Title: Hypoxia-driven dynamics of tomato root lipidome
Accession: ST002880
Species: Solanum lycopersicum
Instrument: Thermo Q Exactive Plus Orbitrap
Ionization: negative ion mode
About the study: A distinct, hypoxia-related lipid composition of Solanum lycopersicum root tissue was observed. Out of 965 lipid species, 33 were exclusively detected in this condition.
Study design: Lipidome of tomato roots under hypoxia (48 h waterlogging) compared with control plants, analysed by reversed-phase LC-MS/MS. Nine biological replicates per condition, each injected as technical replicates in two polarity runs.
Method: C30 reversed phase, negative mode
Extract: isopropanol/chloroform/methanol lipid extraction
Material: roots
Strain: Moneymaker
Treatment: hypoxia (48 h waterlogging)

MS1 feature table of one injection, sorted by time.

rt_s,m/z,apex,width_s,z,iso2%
2108,113.024,1.7e5,12,-,-
2109,134.894,4.4e5,5,-,-
2110,112.980,2.6e5,33,-,-
2115,134.893,4.4e5,11,-,-
2115,113.023,2.6e5,7,-,-
2116,116.920,2.8e5,8,-,-
2120,117.054,5.5e4,155,-,-
2121,112.946,2.4e5,11,-,-
2122,101.932,9.6e4,45,-,-
2127,158.990,9.8e4,595,-,-
2131,112.946,2.0e5,7,-,-
2134,134.893,4.6e5,18,-,-
2134,117.935,3.5e5,271,-,-
2134,113.023,2.6e5,5,-,-
2134,112.944,1.7e5,8,-,-
2135,130.928,6.8e4,122,-,-
2138,112.980,2.6e5,33,-,-
2149,157.050,7.9e4,170,-,-
2150,134.893,4.5e5,16,-,-
2154,188.887,9.3e4,130,-,-
2157,348.886,6.5e4,320,-,-
2157,158.892,5.9e4,105,-,-
2162,112.944,1.7e5,8,-,-
2163,280.898,1.4e5,279,-,-
2164,112.980,2.5e5,29,-,-
2168,112.945,2.4e5,22,-,-
2168,101.932,9.5e4,92,-,-
2169,134.893,4.6e5,21,-,-
2169,113.023,2.5e5,4,-,-
2171,520.910,1.6e5,288,1,-
2174,112.981,2.6e5,10,-,-
2177,113.022,1.7e5,12,-,-
2178,113.023,2.6e5,4,-,-
2178,112.981,2.3e5,18,-,-
2188,112.946,2.3e5,13,-,-
2189,527.874,7.0e4,196,-,-
2190,138.018,1.8e5,168,-,-
2191,112.980,2.7e5,40,-,-
2193,113.023,2.6e5,7,-,-
2194,134.893,4.6e5,13,-,-
2198,112.980,2.3e5,10,-,-
2198,112.944,1.7e5,6,-,-
2199,113.023,2.5e5,6,-,-
2205,112.980,2.4e5,13,-,-
2207,134.893,4.2e5,14,-,-
2208,112.946,2.3e5,21,-,-
2214,113.022,1.9e5,4,-,-
2218,112.980,2.8e5,20,-,-
2220,158.892,7.3e4,5,-,-
2221,112.945,2.3e5,12,-,-
2226,113.023,2.9e5,16,-,-
2226,112.980,2.7e5,23,-,-
2227,134.893,4.2e5,17,-,-
2231,134.894,3.6e5,4,-,-
2234,113.023,2.3e5,16,-,-
2234,158.892,6.1e4,7,-,-
2240,112.980,2.6e5,28,-,-
2243,134.893,4.1e5,13,-,-
2243,413.896,7.7e4,160,-,-
2244,112.990,8.5e4,13,-,-
2249,134.893,4.2e5,12,-,-
2249,112.945,1.9e5,6,-,-
2252,113.024,1.9e5,6,-,-
2253,112.946,2.3e5,8,-,-
2254,112.989,2.2e5,4,-,-
2254,158.892,5.7e4,10,-,-
2256,113.023,2.3e5,6,-,-
2263,459.886,6.9e4,205,-,-
2264,112.946,2.3e5,17,-,-
2266,134.893,4.4e5,22,-,-
2271,112.980,2.5e5,33,-,-
2271,114.988,1.6e5,64,-,-
2271,100.945,1.3e5,478,-,-
2271,158.892,5.8e4,11,-,-
2276,134.893,4.0e5,8,-,-
2278,113.023,2.6e5,18,-,-
2278,112.980,2.6e5,22,-,-
2281,112.998,5.9e4,16,-,-
2284,112.945,2.3e5,10,-,-
2285,158.892,5.9e4,10,-,-
2288,113.024,1.5e5,9,-,-
2289,112.946,2.1e5,5,-,-
2291,113.023,2.8e5,12,-,-
2291,112.980,2.7e5,12,-,-
2296,112.980,2.8e5,21,-,-
2296,113.023,2.5e5,12,-,-
2297,135.893,5.6e4,19,-,-
2298,112.981,2.3e5,10,-,-
2301,113.925,3.0e5,157,-,-
2301,249.978,7.2e4,240,-,-
2303,230.931,4.8e5,14,-,-
2303,221.878,4.0e5,23,1,-
2303,224.880,3.9e5,25,-,-
2303,238.932,3.7e5,10,-,-
2303,218.877,3.5e5,25,-,-
2303,232.930,3.3e5,10,-,-
2303,190.888,2.5e5,23,-,-
2303,162.892,2.1e5,231,-,-
2303,114.988,2.0e5,24,-,-
2303,188.887,1.9e5,28,-,-
2303,156.894,1.7e5,16,-,-
2303,202.939,1.7e5,50,-,-
2303,160.892,1.6e5,58,-,-
2303,201.940,1.6e5,20,-,-
2303,198.941,1.6e5,14,-,-
2303,159.893,1.5e5,36,-,-
2303,186.887,1.0e5,25,-,-
2303,200.939,1.0e5,9,-,-
2303,164.894,9.8e4,27,-,-
2303,161.893,9.6e4,15,-,-
2303,192.890,9.3e4,23,-,-
2303,203.940,8.7e4,10,-,-
2303,206.942,8.5e4,84,-,-
2304,128.958,3.9e5,6,-,-
2304,235.931,3.3e5,10,-,-
2304,204.940,2.3e5,57,-,-
2304,328.904,1.5e5,8,-,-
2304,452.923,1.4e5,5,-,-
2304,264.935,1.3e5,5,-,-
2304,189.888,1.2e5,23,-,-
2304,113.024,1.1e5,12,-,-
2304,158.892,9.5e4,30,-,-
2304,332.922,9.1e4,5,-,-
2304,127.036,8.7e4,8,-,-
2304,196.946,7.4e4,6,-,-
2304,157.011,6.4e4,8,-,-
2304,330.899,5.9e4,9,-,-
2304,144.915,5.5e4,12,-,-
2306,261.914,2.9e5,6,-,-
2306,260.916,2.6e5,6,-,-
2306,329.902,1.2e5,6,-,-
2306,262.912,9.9e4,8,-,-
2306,160.990,7.4e4,20,-,-
2306,143.070,5.6e4,323,-,-
2308,100.924,4.3e5,13,1,26
2308,176.912,1.7e5,17,-,-
2308,101.923,1.3e5,35,-,-
2308,118.935,1.3e5,31,-,-
2308,343.995,9.3e4,6,-,-
2308,116.931,9.1e4,29,-,-
2308,226.962,7.9e4,9,-,-
2308,116.967,7.0e4,26,-,-
2309,118.925,3.7e5,23,-,-
2309,312.836,3.5e5,8,1,-
2309,228.905,2.6e5,23,-,-
2309,280.898,1.2e5,8,-,-
2309,328.831,1.1e5,5,-,-
2309,118.931,1.0e5,15,-,-
2309,115.915,8.5e4,9,-,-
2309,326.888,7.8e4,6,-,-
2309,328.810,7.4e4,8,-,-
2309,134.926,6.1e4,64,-,-
2311,274.896,5.2e5,20,-,-
2311,131.914,3.3e5,23,-,-
2311,130.928,3.0e5,11,-,-
2311,242.906,2.3e5,14,-,-
2311,187.888,1.7e5,23,-,-
2311,275.896,1.1e5,18,-,-
2311,116.923,7.1e4,23,-,-
2312,336.856,4.6e5,14,1,42
2312,334.855,3.3e5,14,-,-
2312,333.856,3.2e5,13,-,-
2312,330.857,2.5e5,16,1,66
2312,335.856,2.0e5,16,-,-
2312,184.889,1.6e5,29,-,-
2312,161.917,1.3e5,23,1,-
2312,158.923,6.2e4,22,-,-
2312,272.901,5.6e4,14,-,-
2314,236.083,1.0e5,21,-,-
2314,235.085,8.9e4,19,-,-
2314,260.844,7.8e4,25,-,-
2314,115.940,6.4e4,22,-,-
2314,246.824,5.9e4,14,-,-
2315,134.921,1.5e5,15,-,-
2315,115.879,1.0e5,15,-,-
2315,144.866,9.2e4,14,-,-
2316,256.906,3.5e5,38,-,-
2316,228.853,2.0e5,31,-,-
2316,147.920,1.9e5,39,-,-
2316,144.916,1.0e5,12,-,-
2316,148.938,1.0e5,76,-,-
2316,115.915,1.0e5,10,-,-
2316,115.959,9.4e4,25,1,-
2316,160.978,9.3e4,20,-,-
2316,193.038,8.2e4,22,-,-
2317,115.923,9.4e4,19,-,-
2317,379.938,9.0e4,33,-,-
2318,134.894,3.8e5,4,-,-
2318,336.912,1.1e5,37,-,-
2318,115.960,1.1e5,23,-,-
2318,144.979,9.2e4,15,-,-
2318,116.969,7.2e4,26,-,-
2318,362.876,6.8e4,32,1,-
2318,116.931,6.0e4,26,-,-
2319,134.893,4.5e5,12,-,-
2319,117.918,4.3e5,23,-,-
2319,101.932,4.3e5,25,1,8
2319,100.924,3.8e5,9,-,-
2319,201.858,3.3e5,38,-,-
2319,216.853,2.2e5,39,-,-
